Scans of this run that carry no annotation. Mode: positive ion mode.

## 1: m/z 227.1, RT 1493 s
moz: [84.7, 85.9, 100.1, 130.1, 132.2, 135.9, 142.9, 152.9, 154.0, 158.7, 162.2, 163.3, 166.1, 167.5, 171.0, 181.0, 182.2, 183.7, 184.6, 194.5, 197.0, 199.0, 209.0, 210.2, 225.4, 227.3]
i: [18, 68, 9, 8, 6, 17, 9, 27, 4, 16, 10, 7, 28, 4, 15, 44, 16, 9, 4, 6, 6, 100, 47, 11, 8, 17]

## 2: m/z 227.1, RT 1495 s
moz: [67.9, 80.2, 85.8, 95.9, 100.0, 114.0, 117.0, 130.1, 131.1, 135.9, 143.0, 152.5, 153.2, 154.0, 157.1, 158.8, 165.8, 166.7, 170.8, 179.0, 180.2, 181.0, 181.7, 184.1, 184.7, 190.9, 193.5, 194.2, 197.5, 198.9, 205.8, 207.9, 209.1, 209.9, 212.2, 212.9]
i: [6, 2, 92, 5, 5, 6, 14, 3, 3, 7, 9, 9, 22, 4, 7, 28, 12, 5, 4, 8, 15, 26, 3, 13, 3, 7, 3, 5, 6, 54, 2, 6, 100, 12, 6, 3]

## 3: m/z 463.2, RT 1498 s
moz: [143.1, 157.0, 187.1, 209.2, 210.3, 213.2, 214.9, 223.1, 225.2, 227.2, 235.1, 238.9, 241.1, 255.1, 263.5, 277.2, 293.3, 295.1, 309.0, 310.1, 319.2, 320.3, 336.5, 337.2, 338.3, 352.9, 433.4, 444.2, 445.2]
i: [2, 2, 3, 7, 3, 5, 3, 7, 5, 4, 2, 4, 5, 3, 3, 6, 2, 4, 5, 4, 50, 18, 2, 100, 57, 3, 3, 6, 3]

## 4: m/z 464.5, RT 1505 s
moz: [175.2, 187.8, 209.4, 226.3, 227.9, 240.7, 242.3, 260.6, 269.0, 294.3, 295.4, 319.1, 321.2, 327.0, 337.4, 338.4, 339.2, 351.0, 358.8, 362.1, 369.1, 369.8, 373.1, 380.5, 388.1, 389.2, 398.9, 421.1, 423.2, 433.1, 436.6, 441.4, 445.2, 445.9, 447.3, 462.8]
i: [20, 17, 17, 15, 18, 18, 17, 24, 17, 22, 40, 29, 43, 24, 100, 70, 68, 14, 16, 39, 28, 25, 69, 23, 34, 26, 18, 47, 21, 25, 36, 17, 42, 69, 68, 28]

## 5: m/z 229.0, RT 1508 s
moz: [82.8, 85.9, 86.9, 100.4, 101.3, 110.8, 115.9, 128.8, 135.2, 140.8, 142.3, 145.0, 146.8, 151.9, 154.8, 157.1, 157.9, 158.9, 169.3, 171.9, 181.5, 182.2, 183.0, 183.9, 184.7, 187.2, 193.0, 199.2, 200.0, 201.1, 202.3, 209.3, 210.1, 211.0, 222.5, 229.0]
i: [9, 20, 9, 3, 2, 15, 3, 67, 3, 21, 5, 3, 54, 4, 5, 4, 8, 4, 5, 5, 9, 11, 56, 3, 4, 3, 6, 16, 90, 11, 3, 8, 17, 100, 2, 27]

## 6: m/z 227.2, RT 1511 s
moz: [85.9, 154.1, 181.2, 182.0, 198.1, 199.0, 209.2, 211.0]
i: [24, 9, 6, 67, 4, 100, 3, 4]

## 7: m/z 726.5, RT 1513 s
moz: [264.4, 299.9, 397.0, 450.9, 461.6, 490.0, 492.9, 537.0, 547.6, 552.4, 553.4, 563.3, 574.3, 584.9, 588.3, 613.5, 619.2, 620.3, 623.1, 629.2, 635.5, 637.3, 641.3, 649.9, 658.9, 666.4, 670.8, 681.2, 682.5, 683.4, 690.2, 694.4, 697.5, 701.4, 708.1, 708.8]
i: [38, 10, 27, 17, 6, 27, 15, 34, 31, 12, 40, 39, 32, 21, 7, 38, 31, 29, 42, 21, 19, 64, 9, 9, 27, 79, 26, 30, 9, 19, 17, 13, 77, 20, 100, 38]

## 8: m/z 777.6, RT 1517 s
moz: [498.9, 556.0, 563.5, 571.0, 577.3, 619.1, 649.2, 650.3, 652.6, 660.2, 661.2, 665.7, 678.1, 678.7, 687.2, 689.5, 692.1, 708.2, 709.0, 716.5, 719.4, 720.5, 731.3, 732.5, 734.4, 742.0, 747.5, 748.4, 749.4, 750.5, 759.4, 760.5, 777.6]
i: [3, 2, 2, 2, 3, 2, 2, 7, 3, 7, 12, 3, 3, 2, 3, 4, 4, 4, 2, 2, 15, 5, 7, 3, 2, 4, 29, 15, 100, 22, 90, 20, 54]

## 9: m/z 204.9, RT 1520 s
moz: [68.2, 94.1, 107.1, 120.1, 130.9, 133.9, 135.0, 137.6, 143.7, 144.9, 146.1, 148.1, 148.9, 151.0, 158.1, 159.0, 159.9, 160.9, 163.0, 172.1, 173.8, 176.9, 178.7, 181.0, 186.0, 187.0, 188.0, 189.0, 190.0, 193.2, 199.6, 203.3]
i: [10, 7, 6, 62, 3, 8, 9, 3, 2, 20, 11, 17, 24, 5, 6, 23, 5, 6, 70, 13, 2, 100, 7, 7, 25, 42, 17, 9, 7, 22, 8, 6]

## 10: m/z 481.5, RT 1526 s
moz: [234.8, 251.3, 253.0, 276.7, 294.7, 300.4, 315.9, 336.1, 339.3, 349.7, 352.0, 359.2, 365.0, 366.0, 366.9, 369.0, 373.1, 383.4, 390.0, 394.7, 395.5, 397.0, 406.0, 407.4, 409.3, 413.0, 423.0, 426.2, 438.0, 449.2, 452.4, 454.1, 463.1, 464.2, 465.1, 481.5]
i: [30, 21, 25, 27, 32, 15, 22, 14, 51, 65, 51, 15, 32, 29, 42, 15, 21, 67, 26, 43, 34, 30, 26, 18, 88, 100, 63, 50, 45, 58, 42, 88, 47, 90, 25, 41]

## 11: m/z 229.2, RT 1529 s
moz: [70.9, 82.6, 85.9, 87.2, 89.1, 93.0, 100.9, 110.9, 128.2, 128.8, 137.1, 140.8, 146.0, 146.8, 151.7, 157.1, 170.2, 171.5, 181.9, 183.0, 185.9, 186.8, 187.4, 193.0, 198.1, 199.0, 200.0, 200.9, 210.0, 210.9, 212.2, 229.5]
i: [5, 4, 9, 3, 2, 3, 9, 10, 5, 44, 3, 11, 5, 50, 4, 2, 3, 3, 22, 59, 10, 3, 5, 12, 3, 5, 50, 3, 12, 100, 7, 11]

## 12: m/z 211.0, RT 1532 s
moz: [69.9, 70.9, 85.9, 95.1, 106.9, 113.1, 127.1, 151.0, 154.8, 164.9, 165.9, 170.2, 182.2, 183.0, 191.8, 192.9, 194.1, 195.0, 196.3, 210.9]
i: [37, 7, 28, 5, 2, 3, 10, 7, 12, 5, 5, 9, 9, 100, 3, 19, 21, 2, 3, 5]

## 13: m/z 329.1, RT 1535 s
moz: [113.8, 124.2, 138.1, 142.5, 144.2, 149.2, 163.7, 180.9, 181.7, 184.1, 187.1, 197.0, 202.3, 203.3, 216.1, 223.9, 228.0, 229.1, 231.2, 241.5, 251.3, 259.1, 264.2, 270.2, 283.0, 284.6, 287.1, 298.6, 300.7, 303.0, 309.8, 311.1, 311.9, 312.6, 318.6, 329.3]
i: [8, 9, 12, 21, 34, 2, 9, 29, 5, 14, 7, 7, 4, 3, 19, 10, 5, 7, 15, 16, 29, 21, 10, 3, 38, 32, 19, 47, 20, 8, 22, 88, 7, 15, 22, 100]

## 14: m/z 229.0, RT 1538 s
moz: [70.9, 83.6, 85.8, 87.0, 99.4, 111.0, 122.0, 127.0, 128.9, 140.8, 145.3, 146.1, 146.9, 154.0, 158.1, 159.0, 167.9, 171.8, 172.8, 182.3, 183.0, 184.8, 186.2, 187.0, 189.1, 193.1, 195.4, 199.1, 200.1, 201.1, 208.4, 209.1, 210.2, 211.0, 229.1]
i: [5, 4, 8, 4, 5, 5, 3, 3, 28, 8, 2, 6, 50, 5, 5, 2, 3, 4, 2, 4, 5, 2, 7, 2, 3, 5, 4, 4, 67, 7, 2, 2, 100, 54, 13]

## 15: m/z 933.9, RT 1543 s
moz: [545.9, 549.0, 552.0, 562.7, 566.7, 624.1, 660.8, 676.9, 694.6, 737.3, 746.6, 771.2, 792.7, 807.3, 810.6, 821.4, 830.6, 833.7, 849.2, 852.1, 861.1, 865.9, 883.7, 887.0, 887.7, 889.6, 892.5, 895.3, 897.2, 898.5, 905.4, 906.4, 911.9, 914.5, 915.9, 932.2]
i: [16, 47, 39, 15, 27, 34, 42, 24, 10, 19, 61, 16, 76, 24, 11, 21, 13, 10, 51, 16, 33, 26, 68, 100, 76, 37, 34, 9, 8, 35, 5, 16, 89, 46, 36, 33]

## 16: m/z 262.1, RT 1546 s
moz: [85.9, 87.0, 119.4, 120.0, 121.0, 159.5, 170.2, 188.1, 198.0, 200.1, 205.0, 214.8, 216.0, 217.1, 218.9, 231.4, 232.3, 233.0, 234.0, 242.8, 244.0]
i: [15, 4, 6, 100, 9, 3, 3, 5, 5, 5, 3, 4, 44, 5, 2, 2, 9, 99, 24, 10, 3]

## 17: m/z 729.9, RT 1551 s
moz: [371.9, 390.6, 426.3, 436.0, 457.3, 471.8, 504.3, 510.2, 546.2, 560.9, 576.4, 610.3, 611.2, 616.1, 617.5, 631.0, 640.1, 641.5, 657.0, 658.2, 661.8, 665.2, 671.2, 672.6, 676.4, 686.3, 693.0, 697.6, 699.0, 700.4, 701.1, 702.8, 711.3, 712.2, 714.3, 715.6]
i: [17, 22, 17, 24, 23, 85, 29, 9, 7, 47, 16, 61, 21, 22, 23, 22, 30, 12, 39, 27, 41, 83, 41, 79, 48, 37, 27, 100, 28, 30, 35, 39, 21, 49, 100, 17]

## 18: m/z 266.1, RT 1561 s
moz: [108.9, 120.9, 124.6, 129.8, 133.2, 144.2, 152.1, 163.1, 167.8, 169.1, 169.8, 178.6, 179.8, 187.0, 190.0, 205.0, 207.9, 209.0, 210.1, 213.9, 218.8, 219.9, 223.7, 228.3, 234.3, 237.3, 238.2, 240.6, 242.5, 247.3, 248.1, 251.4, 255.0, 259.0, 260.7, 266.3]
i: [16, 12, 14, 9, 8, 10, 14, 29, 11, 18, 5, 4, 7, 12, 45, 15, 15, 11, 9, 14, 15, 11, 22, 3, 13, 9, 39, 13, 12, 76, 46, 13, 13, 15, 7, 100]

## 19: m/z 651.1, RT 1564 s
moz: [319.1, 347.8, 353.1, 382.3, 405.4, 429.2, 438.2, 467.9, 492.1, 492.7, 506.5, 521.8, 551.6, 566.1, 568.4, 574.3, 583.0, 606.5, 608.1, 610.5, 623.2, 632.1, 633.1, 642.9, 651.4]
i: [16, 6, 22, 6, 25, 60, 13, 18, 9, 23, 6, 11, 7, 28, 41, 10, 30, 11, 38, 6, 6, 45, 77, 7, 100]

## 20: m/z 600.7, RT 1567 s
moz: [212.0, 261.6, 265.0, 323.9, 350.7, 376.3, 388.7, 407.7, 425.3, 430.8, 432.4, 437.6, 448.1, 449.5, 460.2, 474.4, 487.1, 502.1, 518.2, 524.4, 528.5, 531.0, 531.9, 540.9, 554.2, 555.6, 564.0, 582.1]
i: [12, 5, 14, 6, 9, 24, 55, 36, 6, 9, 21, 27, 27, 20, 20, 12, 23, 13, 30, 16, 39, 50, 64, 6, 70, 100, 6, 55]

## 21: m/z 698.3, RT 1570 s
moz: [412.3, 423.1, 444.2, 464.2, 493.3, 553.5, 567.2, 583.2, 584.2, 586.0, 606.3, 615.1, 627.2, 630.3, 647.9, 653.2, 654.1, 656.6, 665.9, 670.5, 671.7, 678.4, 679.7, 681.5]
i: [22, 59, 100, 23, 19, 24, 65, 75, 40, 28, 16, 36, 24, 38, 49, 58, 24, 48, 30, 59, 37, 87, 94, 12]

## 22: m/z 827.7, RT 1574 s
moz: [366.1, 420.6, 466.0, 468.6, 472.2, 558.5, 563.3, 570.4, 573.2, 584.7, 607.9, 620.6, 625.2, 642.2, 654.2, 655.1, 676.4, 678.1, 681.3, 690.4, 721.5, 730.4, 732.1, 742.2, 747.6, 751.2, 754.2, 769.1, 783.0, 785.8, 799.1, 800.4, 809.1, 810.2, 810.9, 827.6]
i: [16, 18, 20, 39, 19, 18, 31, 86, 9, 33, 10, 11, 20, 9, 12, 31, 13, 40, 22, 15, 15, 17, 14, 15, 14, 13, 15, 48, 35, 35, 100, 20, 60, 63, 26, 13]

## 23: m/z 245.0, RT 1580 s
moz: [69.6, 70.3, 83.2, 96.1, 117.0, 120.1, 125.1, 133.9, 145.0, 158.9, 184.1, 185.1, 188.3, 189.2, 198.7, 200.0, 201.2, 202.0, 203.2, 208.6, 213.3, 217.1, 227.1, 240.6, 241.9, 245.2]
i: [17, 3, 4, 3, 3, 100, 3, 4, 8, 3, 5, 5, 5, 4, 3, 5, 2, 12, 2, 2, 5, 94, 27, 5, 3, 25]

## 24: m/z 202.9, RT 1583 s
moz: [95.3, 98.8, 107.1, 111.4, 116.9, 121.1, 129.0, 129.9, 132.2, 133.1, 143.0, 146.2, 146.9, 147.7, 149.0, 157.6, 159.3, 160.5, 161.4, 167.9, 169.9, 173.9, 174.9, 178.2, 183.3, 184.2, 185.0, 187.5, 188.1, 193.0, 199.7, 203.1]
i: [10, 22, 9, 5, 32, 21, 13, 33, 7, 2, 12, 9, 11, 9, 4, 3, 18, 2, 22, 14, 7, 46, 32, 19, 24, 5, 100, 9, 36, 6, 4, 42]

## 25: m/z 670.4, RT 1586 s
moz: [199.1, 381.6, 438.0, 448.9, 455.2, 465.8, 475.8, 492.2, 529.4, 535.1, 537.9, 552.0, 556.7, 569.1, 572.3, 585.0, 586.2, 595.1, 600.1, 607.6, 608.5, 610.1, 620.5, 623.2, 624.1, 625.4, 627.6, 652.5, 653.7, 663.7, 664.8, 670.3]
i: [13, 42, 19, 68, 20, 20, 22, 9, 7, 24, 22, 12, 39, 4, 10, 25, 10, 9, 23, 17, 62, 40, 25, 13, 29, 86, 26, 17, 15, 40, 12, 100]

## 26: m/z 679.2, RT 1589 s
moz: [219.7, 353.3, 359.9, 409.0, 417.1, 419.0, 472.2, 476.0, 485.4, 495.4, 497.7, 507.6, 508.4, 527.8, 546.1, 548.6, 555.2, 562.0, 564.7, 567.3, 593.8, 610.1, 615.4, 617.0, 620.6, 629.2, 635.0, 638.9, 650.6, 661.2, 662.2, 679.4]
i: [21, 13, 21, 9, 6, 3, 21, 15, 23, 10, 26, 62, 7, 21, 5, 10, 13, 14, 9, 28, 10, 14, 51, 13, 71, 5, 10, 16, 27, 100, 38, 83]

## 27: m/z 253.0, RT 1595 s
moz: [79.2, 81.3, 82.4, 95.1, 107.2, 127.1, 141.1, 153.8, 161.3, 170.7, 177.0, 179.2, 181.1, 183.1, 184.9, 187.8, 195.2, 197.0, 203.0, 207.1, 208.4, 209.9, 211.0, 212.3, 214.6, 217.7, 224.2, 225.3, 226.1, 228.2, 228.9, 234.2, 235.1, 235.8, 237.9, 253.0]
i: [67, 8, 16, 21, 7, 37, 13, 25, 20, 27, 12, 47, 34, 9, 9, 10, 26, 42, 28, 17, 19, 31, 15, 13, 21, 36, 42, 13, 26, 24, 17, 83, 87, 19, 14, 100]

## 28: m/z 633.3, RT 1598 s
moz: [251.0, 322.7, 339.2, 416.7, 417.8, 425.4, 431.4, 439.1, 449.4, 461.4, 483.3, 488.0, 508.7, 519.9, 540.8, 544.6, 563.8, 576.4, 578.9, 587.2, 590.0, 590.9, 603.6, 604.6, 605.9, 615.0, 633.2]
i: [29, 28, 18, 15, 7, 27, 14, 19, 19, 26, 37, 15, 17, 13, 36, 11, 14, 34, 30, 28, 56, 68, 31, 12, 17, 100, 52]

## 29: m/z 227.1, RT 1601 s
moz: [80.1, 86.0, 90.8, 95.0, 96.0, 97.7, 100.0, 114.0, 120.8, 125.1, 129.1, 130.6, 135.9, 140.8, 142.8, 143.5, 145.1, 153.0, 158.8, 165.2, 165.8, 171.1, 180.9, 182.2, 184.4, 185.2, 186.4, 199.0, 203.6, 208.3, 209.1, 210.2, 227.1]
i: [3, 66, 6, 2, 2, 4, 11, 7, 3, 4, 3, 8, 12, 5, 3, 3, 2, 19, 31, 2, 8, 8, 48, 11, 4, 4, 11, 76, 3, 12, 100, 19, 14]

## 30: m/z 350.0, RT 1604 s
moz: [139.2, 182.3, 184.2, 187.0, 197.0, 197.9, 198.6, 206.9, 210.6, 213.1, 221.5, 224.9, 226.4, 239.1, 253.2, 257.4, 261.0, 262.9, 265.9, 267.5, 269.4, 271.2, 276.0, 280.6, 281.9, 291.2, 292.3, 293.0, 303.1, 303.9, 306.9, 318.0, 322.3, 331.2, 332.3, 350.1]
i: [17, 6, 21, 23, 25, 57, 10, 15, 19, 11, 11, 12, 7, 33, 17, 9, 23, 9, 14, 7, 20, 9, 9, 6, 15, 17, 14, 28, 16, 12, 26, 11, 36, 55, 26, 100]

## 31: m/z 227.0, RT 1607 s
moz: [66.6, 67.8, 70.0, 83.9, 85.9, 90.9, 96.1, 97.9, 99.9, 113.4, 114.3, 116.9, 126.8, 143.0, 152.8, 157.9, 158.8, 166.1, 170.2, 170.9, 173.1, 175.5, 180.9, 182.1, 183.1, 197.1, 198.2, 199.0, 203.9, 209.0, 210.1, 211.1, 220.2, 227.1]
i: [4, 3, 2, 2, 75, 2, 3, 3, 10, 2, 6, 10, 3, 13, 23, 5, 26, 7, 3, 17, 5, 2, 50, 30, 7, 7, 11, 64, 6, 100, 21, 8, 4, 15]

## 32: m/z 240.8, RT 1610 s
moz: [92.5, 94.0, 95.2, 117.0, 120.0, 125.1, 140.9, 143.9, 149.0, 157.4, 162.9, 165.1, 165.8, 167.1, 170.2, 176.6, 181.0, 191.1, 194.0, 194.9, 196.3, 196.9, 198.0, 199.4, 204.1, 205.2, 208.8, 211.4, 212.8, 214.1, 216.2, 220.6, 222.4, 223.3, 224.2, 226.9]
i: [5, 6, 11, 7, 6, 18, 12, 29, 53, 25, 7, 5, 3, 31, 68, 3, 52, 20, 5, 52, 13, 31, 26, 8, 5, 15, 44, 3, 78, 22, 5, 14, 27, 37, 36, 100]

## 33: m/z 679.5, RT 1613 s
moz: [272.1, 354.3, 423.4, 435.1, 513.1, 521.4, 529.2, 549.3, 559.5, 566.1, 576.7, 580.4, 582.7, 588.1, 592.1, 606.3, 609.6, 611.0, 614.3, 634.4, 643.3, 651.3, 661.2, 662.3, 677.7, 679.4]
i: [20, 29, 7, 17, 92, 11, 16, 39, 20, 32, 14, 19, 12, 23, 33, 17, 3, 7, 8, 10, 29, 12, 100, 16, 8, 14]

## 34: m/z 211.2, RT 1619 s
moz: [69.9, 71.0, 86.0, 112.9, 122.8, 127.1, 138.1, 141.0, 151.0, 153.0, 154.1, 155.1, 156.6, 165.4, 166.2, 167.1, 181.9, 183.0, 192.4, 193.0, 194.1, 195.1, 196.2, 197.0, 201.8, 206.4, 210.9]
i: [39, 5, 35, 5, 3, 12, 27, 7, 9, 4, 8, 22, 5, 8, 11, 3, 5, 100, 7, 15, 24, 7, 4, 2, 3, 5, 9]

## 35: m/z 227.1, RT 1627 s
moz: [68.1, 70.0, 86.0, 96.3, 98.1, 99.9, 113.2, 116.7, 130.8, 135.7, 148.2, 149.1, 152.9, 153.9, 157.1, 158.9, 166.4, 169.0, 171.0, 180.9, 182.1, 184.5, 185.3, 191.2, 198.5, 199.1, 200.6, 202.7, 204.8, 208.4, 209.1, 210.2, 212.9, 213.8, 220.4, 227.0]
i: [5, 7, 75, 5, 3, 12, 3, 5, 4, 8, 6, 4, 11, 3, 3, 22, 5, 3, 10, 38, 21, 3, 7, 3, 29, 73, 3, 4, 8, 13, 100, 26, 12, 7, 8, 15]

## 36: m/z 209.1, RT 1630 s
moz: [81.1, 85.8, 95.7, 99.5, 106.7, 113.1, 122.1, 124.4, 138.7, 148.9, 151.8, 153.0, 156.0, 163.1, 163.9, 165.0, 166.3, 176.0, 178.9, 181.0, 182.6, 185.1, 186.1, 190.2, 191.1, 192.4, 203.2, 204.6, 207.5, 209.1]
i: [11, 5, 12, 4, 3, 23, 6, 14, 3, 29, 8, 40, 12, 21, 5, 5, 34, 15, 8, 100, 15, 71, 9, 25, 73, 34, 12, 12, 3, 17]

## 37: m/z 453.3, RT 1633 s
moz: [157.7, 193.6, 205.2, 209.0, 226.1, 243.3, 245.3, 259.8, 275.1, 301.1, 322.0, 323.1, 326.3, 336.0, 338.9, 349.7, 355.0, 365.8, 372.5, 384.3, 385.8, 393.3, 395.0, 400.4, 407.4, 408.3, 414.9, 416.8, 420.8, 425.4, 434.3, 435.3, 436.1, 438.1, 439.0, 453.1]
i: [3, 4, 6, 29, 3, 3, 4, 6, 5, 3, 9, 8, 9, 24, 7, 8, 3, 17, 12, 10, 3, 4, 6, 5, 10, 4, 3, 4, 6, 13, 3, 100, 10, 13, 7, 10]

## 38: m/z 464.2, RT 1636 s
moz: [145.2, 148.9, 160.1, 189.2, 196.1, 197.2, 201.1, 211.0, 215.1, 224.3, 225.2, 227.1, 228.9, 239.1, 243.2, 257.0, 265.2, 269.4, 273.7, 287.9, 290.1, 293.1, 302.1, 311.2, 313.9, 316.1, 321.3, 328.0, 330.1, 332.2, 339.1, 341.9, 354.2, 356.2, 382.0, 446.2]
i: [5, 3, 3, 3, 3, 5, 7, 5, 10, 3, 4, 3, 13, 3, 19, 3, 2, 6, 3, 3, 3, 6, 6, 7, 6, 8, 37, 16, 4, 3, 100, 10, 3, 9, 9, 5]

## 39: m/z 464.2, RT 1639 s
moz: [159.1, 183.1, 189.2, 211.0, 213.0, 215.2, 225.0, 227.2, 228.3, 229.0, 239.1, 243.1, 253.0, 257.2, 274.1, 297.1, 301.8, 314.0, 315.9, 321.2, 327.9, 338.3, 339.1, 353.9, 368.0, 382.2, 408.3, 446.2]
i: [6, 3, 6, 6, 4, 8, 6, 2, 3, 10, 2, 5, 2, 6, 3, 4, 6, 4, 6, 34, 8, 3, 100, 7, 10, 12, 6, 6]

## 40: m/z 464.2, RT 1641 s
moz: [152.1, 159.1, 169.3, 177.1, 185.2, 187.1, 200.8, 203.1, 208.1, 210.9, 212.9, 215.0, 217.1, 222.1, 225.2, 226.9, 229.2, 240.8, 243.1, 256.4, 262.3, 285.3, 301.9, 304.2, 311.1, 316.2, 321.1, 328.0, 330.0, 339.2, 342.0, 354.0, 368.1, 382.1, 445.4, 446.4]
i: [4, 4, 2, 3, 3, 4, 4, 15, 7, 8, 8, 3, 6, 3, 11, 2, 15, 4, 11, 4, 4, 2, 3, 3, 11, 3, 41, 9, 3, 100, 11, 15, 10, 26, 2, 3]

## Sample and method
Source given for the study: lichen-associated bacterial communities
Acquired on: Ion trap LC/MS Thermo
Preparation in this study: Bacterial extracts analysed by LC-MS on a Thermo ion trap instrument in positive ionisation mode.
Study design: Extracts of bacteria associated with lichens were profiled by LC-MS in positive mode. The design has no explicit treatment groups; each run is a different isolate or community.
Method: positive mode, ion trap LC-MS
Title: lichen-associated bacterial communities extracts positive mode
Repository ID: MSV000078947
